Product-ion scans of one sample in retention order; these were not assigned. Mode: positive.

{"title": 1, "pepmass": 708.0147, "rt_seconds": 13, "mz_array": [122.9243, 124.9230, 206.8858, 236.9067, 252.8816, 258.8973, 274.8730, 290.8453, 304.8932, 320.8689, 322.8660, 336.8440, 338.8409, 602.0259], "intensity_array": [100, 12, 9, 28, 21, 10, 20, 9, 12, 52, 14, 59, 8, 7]}

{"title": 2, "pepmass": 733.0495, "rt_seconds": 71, "mz_array": [115.0359, 131.0011, 149.0133, 377.0179, 622.0325, 641.0015, 644.0113, 645.0120], "intensity_array": [8, 30, 13, 7, 38, 4, 100, 11]}

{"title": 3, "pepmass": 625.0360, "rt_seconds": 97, "mz_array": [331.9536, 351.9607, 393.9721, 413.9772, 415.9727, 455.9871, 475.9947, 477.9904, 540.0059, 541.0089, 558.0177, 622.0289, 623.0316], "intensity_array": [1, 1, 2, 2, 2, 2, 2, 4, 11, 1, 4, 100, 18]}

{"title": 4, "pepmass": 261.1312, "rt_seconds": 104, "mz_array": [100.0765, 131.0008, 131.9674, 149.0134, 152.9944, 170.9963, 191.0297, 261.1310], "intensity_array": [5, 25, 6, 7, 5, 5, 8, 100]}

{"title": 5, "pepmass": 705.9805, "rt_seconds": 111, "mz_array": [582.0096, 602.0232, 622.0220, 644.0117, 645.0182, 646.0126, 705.9750], "intensity_array": [7, 21, 5, 100, 21, 8, 25]}

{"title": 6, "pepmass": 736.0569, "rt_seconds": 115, "mz_array": [131.0019, 149.0130, 377.0135, 602.0174, 622.0283, 644.0092, 645.0162], "intensity_array": [17, 10, 13, 6, 30, 100, 16]}

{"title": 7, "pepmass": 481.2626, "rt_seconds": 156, "mz_array": [110.0694, 147.0457, 164.0704, 166.0874, 180.0758, 180.1044, 202.0876, 220.0308, 221.0928, 249.1127, 285.1241, 285.1770, 478.3185, 481.2615], "intensity_array": [6, 8, 8, 11, 7, 11, 6, 10, 6, 6, 8, 7, 7, 100]}

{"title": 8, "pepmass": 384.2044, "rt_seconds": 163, "mz_array": [84.0802, 89.0590, 110.0722, 123.1163, 143.0947, 145.0475, 147.0429, 161.0636, 202.1042, 260.1262, 381.1973, 381.6981, 382.1932, 384.2040], "intensity_array": [5, 8, 4, 4, 4, 7, 8, 4, 11, 5, 4, 4, 7, 100]}

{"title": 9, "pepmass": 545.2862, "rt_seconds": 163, "mz_array": [89.0605, 133.0854, 177.1107, 180.1031, 217.1033, 261.1306, 328.1646, 437.2361, 520.2658, 542.2763, 542.7786, 543.1968, 543.2828, 545.2855], "intensity_array": [2, 3, 1, 1, 2, 1, 2, 1, 1, 11, 6, 1, 4, 100]}

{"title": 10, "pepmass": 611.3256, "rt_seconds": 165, "mz_array": [89.0604, 133.0864, 177.1129, 261.1332, 305.1551, 343.1660, 344.1728, 345.1794, 393.2093, 608.3165, 608.8176, 609.3193, 609.8143, 611.3251], "intensity_array": [2, 3, 1, 1, 1, 2, 3, 1, 1, 11, 7, 6, 1, 100]}

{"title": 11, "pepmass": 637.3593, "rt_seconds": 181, "mz_array": [299.1378, 301.1526, 343.1659, 344.1751, 359.1618, 387.1910, 388.1990, 466.2336, 467.2373, 468.2496, 469.2531, 591.3134, 593.3333, 594.3356], "intensity_array": [25, 14, 17, 32, 15, 38, 13, 100, 43, 95, 24, 31, 75, 19]}

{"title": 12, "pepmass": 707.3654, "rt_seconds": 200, "mz_array": [151.0392, 290.1013, 439.1877, 455.1822, 456.1890, 457.1956, 564.2692, 580.2661, 581.2712, 582.2790, 583.2850, 595.3482, 705.3499, 707.3649], "intensity_array": [28, 13, 10, 26, 21, 19, 10, 77, 31, 37, 12, 9, 47, 100]}

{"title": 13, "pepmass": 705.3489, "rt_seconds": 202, "mz_array": [151.0390, 290.0999, 292.1138, 455.1804, 456.1878, 457.1982, 580.2654, 581.2722, 582.2745, 583.2772, 595.3456, 644.0068, 703.2072, 705.3505], "intensity_array": [20, 9, 6, 30, 23, 16, 100, 33, 17, 7, 9, 7, 10, 47]}

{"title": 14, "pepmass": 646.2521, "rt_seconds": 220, "mz_array": [137.0596, 175.0756, 187.0752, 201.0908, 297.1126, 298.1156, 299.1250, 303.1023, 321.1122, 333.1126, 335.1274, 347.1264, 349.1425, 521.1956], "intensity_array": [18, 7, 16, 15, 100, 19, 7, 5, 15, 11, 19, 8, 5, 7]}

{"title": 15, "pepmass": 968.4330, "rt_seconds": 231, "mz_array": [147.0430, 168.0634, 366.1410, 396.1847, 397.1808, 413.2680, 465.2415, 466.2447, 613.2871, 703.2673, 822.3981, 823.4032, 824.4059, 968.4351], "intensity_array": [5, 4, 5, 19, 5, 7, 8, 5, 5, 6, 100, 54, 12, 16]}

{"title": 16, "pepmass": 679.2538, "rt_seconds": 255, "mz_array": [137.0600, 151.0388, 153.0539, 163.0752, 191.0695, 293.0820, 297.1143, 325.1061, 362.1150, 363.1208, 364.1309, 365.1351, 526.1978, 527.2054], "intensity_array": [61, 92, 21, 16, 14, 19, 24, 19, 20, 19, 100, 27, 21, 30]}

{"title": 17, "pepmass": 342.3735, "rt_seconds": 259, "mz_array": [93.0703, 95.0832, 146.1058, 159.1156, 184.2076, 186.2210, 187.2247, 200.2026, 201.1650, 202.2174, 203.2206, 322.2629, 340.2736, 342.3727], "intensity_array": [1, 1, 1, 1, 2, 11, 2, 3, 1, 9, 1, 5, 2, 100]}

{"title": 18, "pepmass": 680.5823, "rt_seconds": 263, "mz_array": [137.0602, 151.0391, 159.0427, 270.2801, 288.2903, 289.2928, 350.1649, 350.6642, 351.1597, 352.1638, 353.1718, 387.1496, 401.1414, 525.1921], "intensity_array": [24, 41, 28, 75, 100, 16, 62, 22, 18, 21, 60, 18, 14, 25]}

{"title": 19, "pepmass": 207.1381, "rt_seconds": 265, "mz_array": [105.0691, 122.0360, 123.0444, 124.0475, 133.0645, 137.0595, 138.0650, 147.9849, 160.9916, 161.9969, 179.0011, 180.0046, 197.0134, 198.0159], "intensity_array": [5, 11, 46, 8, 5, 46, 7, 4, 100, 5, 57, 7, 29, 4]}

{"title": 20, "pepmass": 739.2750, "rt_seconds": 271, "mz_array": [137.0612, 151.0383, 231.0644, 282.2789, 283.2815, 299.2570, 300.2603, 300.2907, 322.2718, 422.2681, 437.1919, 438.1997, 440.2798, 441.2832], "intensity_array": [9, 30, 7, 100, 32, 41, 10, 15, 15, 9, 70, 16, 19, 7]}

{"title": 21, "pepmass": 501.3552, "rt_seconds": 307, "mz_array": [104.1068, 135.1160, 165.0932, 183.1145, 413.2369, 431.2426, 441.2274, 443.2498, 444.2511, 445.2685, 459.2420, 498.3920, 499.3733, 501.3556], "intensity_array": [4, 4, 6, 5, 9, 5, 6, 7, 5, 4, 5, 8, 33, 100]}

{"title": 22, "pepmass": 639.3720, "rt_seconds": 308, "mz_array": [599.2930, 637.2920, 639.3715], "intensity_array": [5, 5, 100]}

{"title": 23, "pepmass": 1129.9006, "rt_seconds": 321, "mz_array": [149.1324, 163.1481, 177.1640, 195.1379, 209.1537, 245.2265, 249.1855, 263.2007, 323.2739, 341.2845, 342.2878, 359.2950, 360.2985, 361.3014], "intensity_array": [3, 3, 3, 3, 2, 3, 3, 3, 5, 14, 4, 100, 26, 4]}

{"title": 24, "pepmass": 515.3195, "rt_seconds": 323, "mz_array": [339.1603, 411.1955, 413.2117, 414.2104, 415.2102, 416.2201, 417.2071, 431.2213, 432.2243, 433.2211, 512.4298, 513.3431, 513.4373, 515.3191], "intensity_array": [2, 3, 6, 2, 15, 4, 4, 3, 2, 3, 2, 2, 3, 100]}

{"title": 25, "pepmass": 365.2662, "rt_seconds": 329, "mz_array": [81.0725, 96.0690, 107.0885, 109.1029, 145.1022, 147.1164, 167.1159, 187.1050, 307.2681, 319.3128, 363.2570, 363.3373, 365.2657], "intensity_array": [4, 4, 4, 7, 8, 8, 5, 4, 5, 6, 5, 100, 68]}

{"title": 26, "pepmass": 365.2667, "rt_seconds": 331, "mz_array": [123.1165, 149.0654, 215.1813, 265.1866, 283.1959, 307.2628, 319.3080, 362.3324, 363.2495, 363.3366, 365.2657], "intensity_array": [6, 8, 6, 6, 7, 11, 6, 6, 21, 100, 55]}

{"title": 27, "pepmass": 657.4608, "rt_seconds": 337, "mz_array": [185.0111, 189.0058, 199.0255, 271.0833, 299.1153, 337.1824, 338.1855, 339.1839, 340.1843, 355.1932, 356.1965, 357.1922, 655.4548, 657.4557], "intensity_array": [10, 9, 11, 17, 25, 100, 21, 42, 9, 89, 16, 17, 10, 10]}

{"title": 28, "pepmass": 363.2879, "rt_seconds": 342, "mz_array": [135.0932, 149.1077, 150.1118, 345.3257, 346.3300, 347.3371, 363.2887], "intensity_array": [5, 53, 7, 100, 26, 6, 30]}

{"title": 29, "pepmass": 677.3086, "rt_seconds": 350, "mz_array": [159.0423, 160.0458, 213.0877, 214.0950, 220.0367, 343.2190, 349.1433, 350.1421, 351.1578, 352.1598, 367.1522, 386.3701, 675.3029, 677.3080], "intensity_array": [50, 5, 21, 7, 7, 4, 63, 20, 100, 33, 5, 4, 4, 99]}

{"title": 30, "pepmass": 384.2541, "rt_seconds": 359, "mz_array": [103.0538, 107.0496, 107.0847, 123.0456, 131.0495, 135.0435, 136.0481, 161.0609, 175.0742, 283.1717, 311.1635, 324.3255, 338.3416, 384.2511], "intensity_array": [6, 6, 5, 5, 25, 100, 12, 10, 5, 5, 6, 9, 8, 12]}

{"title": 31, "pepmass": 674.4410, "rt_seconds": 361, "mz_array": [122.0592, 152.0716, 188.0911, 220.0367, 221.0410, 250.0496, 268.0588, 286.0680, 304.0805, 369.3506, 590.4000, 591.3998, 638.4223, 674.4355], "intensity_array": [6, 5, 8, 100, 10, 7, 22, 10, 6, 3, 11, 3, 4, 6]}

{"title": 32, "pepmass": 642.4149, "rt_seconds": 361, "mz_array": [122.0597, 140.0721, 161.1309, 176.0953, 208.0373, 215.1776, 220.0362, 221.0399, 238.0478, 256.0588, 274.0684, 369.3515, 370.3607, 640.4626], "intensity_array": [16, 6, 7, 7, 8, 4, 100, 12, 21, 24, 27, 23, 7, 6]}

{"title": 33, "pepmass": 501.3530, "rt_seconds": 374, "mz_array": [137.0596, 145.0286, 165.0888, 177.0552, 178.0601, 310.3076, 313.2773, 327.3381, 328.3367, 452.4018, 498.3962, 499.3327, 499.3792, 501.3542], "intensity_array": [7, 16, 6, 100, 7, 14, 17, 18, 7, 7, 16, 7, 31, 37]}

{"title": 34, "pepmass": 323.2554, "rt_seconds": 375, "mz_array": [93.0703, 95.0862, 109.1013, 121.1019, 124.1178, 184.2066, 186.2223, 214.2485, 243.8813, 321.3261], "intensity_array": [3, 3, 4, 5, 3, 7, 100, 3, 3, 56]}

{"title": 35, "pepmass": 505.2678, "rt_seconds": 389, "mz_array": [95.0850, 123.1161, 124.1122, 136.0521, 137.0562, 138.0499, 162.0681, 184.1678, 218.1279, 369.3504, 502.3806, 503.3770, 503.4046, 505.2715], "intensity_array": [4, 9, 35, 100, 8, 34, 8, 3, 6, 4, 24, 6, 5, 4]}

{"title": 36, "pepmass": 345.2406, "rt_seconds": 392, "mz_array": [89.0585, 109.0985, 133.0999, 159.1177, 163.1467, 177.0547, 243.1008, 343.1929, 345.2388], "intensity_array": [9, 7, 5, 5, 5, 13, 5, 12, 100]}

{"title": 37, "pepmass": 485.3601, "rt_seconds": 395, "mz_array": [102.0550, 140.0677, 165.0879, 172.0528, 321.2760, 322.2809, 386.3771, 387.3828, 454.3404, 455.3466, 466.4037, 482.3998, 483.3936, 485.3575], "intensity_array": [6, 5, 2, 2, 59, 9, 5, 3, 9, 4, 2, 100, 74, 58]}

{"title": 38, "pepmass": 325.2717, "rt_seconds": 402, "mz_array": [83.0500, 95.0862, 107.0852, 109.0681, 109.1034, 135.1168, 137.0592, 151.0737, 173.1310, 186.2238, 325.2703], "intensity_array": [3, 8, 3, 4, 4, 4, 4, 3, 3, 5, 100]}

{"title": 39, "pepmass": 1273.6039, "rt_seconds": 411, "mz_array": [525.1807, 581.2430, 582.2473, 583.2490, 637.3052, 638.3090, 639.3117, 659.2873, 1273.6056], "intensity_array": [3, 37, 11, 2, 100, 37, 7, 1, 1]}

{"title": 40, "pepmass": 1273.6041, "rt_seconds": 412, "mz_array": [393.0865, 525.1829, 526.1854, 581.2437, 582.2474, 583.2472, 633.4957, 637.3066, 637.4107, 637.5032, 638.3076, 639.3131, 659.2894, 660.2872], "intensity_array": [2, 3, 1, 38, 12, 3, 1, 100, 1, 1, 33, 5, 5, 1]}

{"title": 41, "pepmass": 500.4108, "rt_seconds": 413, "mz_array": [116.0701, 147.1179, 438.4142, 454.4051, 455.4073, 456.4100, 482.3997, 497.3816, 497.4121, 498.3296, 498.4308, 500.4103], "intensity_array": [2, 1, 1, 88, 31, 5, 1, 1, 1, 1, 11, 100]}

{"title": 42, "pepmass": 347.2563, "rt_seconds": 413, "mz_array": [81.0710, 131.0045, 137.0588, 146.9777, 166.9846, 203.0143, 217.0114, 347.2560], "intensity_array": [8, 9, 7, 10, 10, 9, 8, 100]}

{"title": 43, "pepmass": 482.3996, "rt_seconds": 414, "mz_array": [122.0967, 135.1179, 148.1135, 436.3912, 437.3959, 464.3893, 465.3928, 466.3979, 479.3492, 479.3947, 480.3406, 480.3827, 480.4247, 482.4002], "intensity_array": [2, 1, 1, 2, 2, 49, 17, 3, 2, 1, 1, 2, 1, 100]}

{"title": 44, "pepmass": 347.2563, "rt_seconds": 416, "mz_array": [95.0881, 107.0876, 123.0808, 123.1119, 137.0627, 347.2549], "intensity_array": [37, 25, 30, 27, 54, 100]}

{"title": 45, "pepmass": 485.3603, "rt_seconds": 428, "mz_array": [109.1011, 135.1178, 140.0681, 165.0906, 203.0680, 227.1051, 305.2860, 464.3879, 465.3921, 466.4030, 467.3528, 482.3717, 483.3466, 485.3599], "intensity_array": [1, 1, 2, 2, 2, 2, 2, 5, 2, 1, 3, 21, 48, 100]}

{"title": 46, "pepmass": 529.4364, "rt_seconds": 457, "mz_array": [142.9402, 458.3999, 459.4019, 460.4054, 482.4353, 483.4401, 484.4503, 510.3913, 526.4282, 526.4646, 527.2854, 527.3733, 527.4308, 529.4412], "intensity_array": [4, 100, 32, 6, 16, 7, 4, 2, 3, 3, 2, 4, 3, 14]}

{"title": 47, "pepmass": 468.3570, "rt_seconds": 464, "mz_array": [81.0692, 84.0808, 186.0666, 187.0363, 188.0408, 205.0487, 209.0813, 305.2784, 420.4161, 451.3165, 465.3009, 465.3696, 466.4010, 468.3579], "intensity_array": [3, 11, 3, 100, 9, 5, 3, 5, 3, 10, 4, 23, 13, 28]}

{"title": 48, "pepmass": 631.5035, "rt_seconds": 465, "mz_array": [200.1296, 228.1226, 246.1339, 386.3788, 387.3811, 388.3850, 400.3932, 440.3895, 488.4094, 500.4119, 541.4727, 542.4760, 629.4656, 631.5009], "intensity_array": [5, 6, 11, 100, 32, 5, 5, 5, 7, 8, 32, 12, 17, 45]}

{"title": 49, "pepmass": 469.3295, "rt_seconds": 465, "mz_array": [84.0813, 95.0846, 137.1330, 161.1318, 186.0664, 187.0364, 188.0399, 303.2659, 305.2775, 451.3214, 452.3216, 466.3724, 467.3491, 469.3271], "intensity_array": [22, 8, 5, 4, 5, 100, 9, 11, 8, 6, 5, 42, 31, 42]}

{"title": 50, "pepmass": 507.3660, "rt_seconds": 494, "mz_array": [93.0702, 137.0601, 197.0787, 198.0830, 333.2742, 442.3506, 487.3390, 492.4205, 504.3531, 504.4266, 505.3518, 505.3885, 505.4353, 507.3655], "intensity_array": [2, 3, 100, 7, 3, 3, 2, 4, 9, 9, 7, 10, 6, 87]}

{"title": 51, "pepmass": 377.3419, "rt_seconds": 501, "mz_array": [71.0853, 85.1025, 111.0446, 112.0466, 121.0993, 123.0432, 123.1151, 173.0969, 175.1471, 179.1455, 181.0993, 187.1477, 375.3921, 377.3419], "intensity_array": [2, 8, 20, 3, 2, 3, 2, 3, 2, 2, 2, 2, 2, 100]}

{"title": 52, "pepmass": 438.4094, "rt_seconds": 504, "mz_array": [150.1281, 162.1269, 436.3938, 438.4095], "intensity_array": [1, 2, 100, 100]}

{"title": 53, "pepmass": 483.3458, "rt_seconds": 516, "mz_array": [109.0995, 149.1356, 173.0564, 217.0456, 218.0544, 439.3169, 452.3897, 462.4049, 463.4153, 464.3908, 466.4625, 480.4195, 481.4200, 483.3455], "intensity_array": [9, 6, 6, 7, 5, 9, 21, 17, 9, 13, 7, 100, 78, 41]}

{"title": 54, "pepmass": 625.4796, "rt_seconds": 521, "mz_array": [331.9559, 393.9709, 413.9768, 415.9740, 455.9878, 475.9925, 477.9893, 540.0066, 541.0090, 558.0181, 622.0289, 623.0317, 623.4639, 625.4803], "intensity_array": [2, 3, 2, 2, 3, 3, 5, 13, 3, 4, 100, 27, 7, 7]}

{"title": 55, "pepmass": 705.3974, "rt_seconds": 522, "mz_array": [129.0522, 277.0693, 309.2614, 340.3156, 355.2636, 387.3255, 417.2276, 418.2276, 425.0865, 565.2412, 566.2458, 702.5339, 703.5474, 705.3970], "intensity_array": [3, 18, 3, 3, 3, 3, 20, 5, 9, 27, 7, 6, 12, 100]}

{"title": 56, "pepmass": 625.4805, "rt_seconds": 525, "mz_array": [331.9533, 393.9699, 413.9773, 415.9733, 455.9886, 475.9929, 477.9900, 540.0060, 541.0086, 558.0168, 622.0287, 623.0316, 623.4645, 625.4797], "intensity_array": [2, 3, 2, 2, 3, 3, 5, 13, 2, 4, 100, 26, 5, 12]}

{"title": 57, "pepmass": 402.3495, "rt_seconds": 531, "mz_array": [111.0441, 136.0521, 137.0595, 138.0668, 139.0714, 149.0591, 149.0970, 150.0680, 151.0752, 163.0756, 177.0909, 178.0942, 191.1073, 402.3498], "intensity_array": [6, 33, 100, 46, 6, 6, 5, 18, 5, 13, 88, 14, 7, 55]}

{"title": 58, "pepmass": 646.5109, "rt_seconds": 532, "mz_array": [335.2211, 337.2361, 338.2381, 339.2497, 363.2518, 365.2669, 366.2678, 367.2809, 369.2406, 562.4435, 628.4999, 643.4921, 644.4969, 646.5103], "intensity_array": [5, 13, 3, 3, 7, 33, 6, 5, 2, 2, 2, 31, 17, 100]}

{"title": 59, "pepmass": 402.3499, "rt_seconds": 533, "mz_array": [111.0435, 121.0648, 136.0518, 137.0595, 138.0669, 139.0698, 149.0591, 149.0965, 150.0668, 163.0757, 177.0909, 178.0949, 191.1062, 402.3490], "intensity_array": [11, 4, 38, 100, 43, 6, 5, 5, 15, 14, 92, 12, 7, 53]}

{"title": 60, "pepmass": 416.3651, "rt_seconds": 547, "mz_array": [122.0728, 123.0805, 135.0803, 150.0674, 151.0753, 152.0804, 153.0832, 163.0755, 164.0831, 177.0912, 191.1068, 192.1105, 205.1223, 416.3652], "intensity_array": [3, 4, 2, 23, 100, 15, 1, 2, 3, 5, 20, 3, 2, 25]}
